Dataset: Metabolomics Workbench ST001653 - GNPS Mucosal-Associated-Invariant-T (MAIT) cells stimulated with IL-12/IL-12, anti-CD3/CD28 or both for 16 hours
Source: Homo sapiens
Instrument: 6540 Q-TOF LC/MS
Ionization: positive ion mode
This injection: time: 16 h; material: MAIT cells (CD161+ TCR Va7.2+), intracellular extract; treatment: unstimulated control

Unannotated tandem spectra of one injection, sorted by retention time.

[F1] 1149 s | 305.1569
strong (>30%): 305.1574
medium (5-30%): 111.0155 91.0543 80.9488 135.1081
weak (<5%): 60.0696 195.0679 287.1180 265.2323 111.0466

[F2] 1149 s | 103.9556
strong (>30%): 93.0589 60.9564 61.1078
medium (5-30%): 79.2211

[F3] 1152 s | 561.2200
strong (>30%): 561.2202 127.0748
medium (5-30%): 89.0600 475.1817 288.9208 527.3130 517.2261 266.1592
weak (<5%): 547.3188 177.1106

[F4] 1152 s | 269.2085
strong (>30%): 100.9876 135.0806 84.0787 93.0667 181.9150 212.2352 98.9618
medium (5-30%): 217.9462 109.0975 192.0072

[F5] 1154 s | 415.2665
strong (>30%): 415.2662
weak (<5%): 384.2765 359.1525 73.0280 313.1560 175.1468

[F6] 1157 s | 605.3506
strong (>30%): 605.3505
medium (5-30%): 87.0432
weak (<5%): 571.8390 591.3472 239.1383 226.9495 319.1342 587.3420 584.0021 440.8549

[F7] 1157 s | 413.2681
strong (>30%): 413.2658
medium (5-30%): 129.0927 339.1208 224.0886 218.9186 282.2786 89.0610 384.2534 136.9178 357.2286

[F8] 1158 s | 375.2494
strong (>30%): 375.2480
medium (5-30%): 345.2122 167.1422 184.8893 166.9589 188.1530 93.0329 346.2381 89.0561 314.2175

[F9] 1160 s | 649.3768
strong (>30%): 649.3754
weak (<5%): 615.8856 616.6901 101.0960 89.0623 549.2724 235.9413 451.2689 235.9215 616.3630

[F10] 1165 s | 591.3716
strong (>30%): 591.3719

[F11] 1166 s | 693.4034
strong (>30%): 693.4029
medium (5-30%): 133.0835
weak (<5%): 659.4061 635.3921 187.1103 327.0380 226.9496 288.9156 85.0661 652.9024

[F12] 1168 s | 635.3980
strong (>30%): 635.3978
weak (<5%): 89.0596
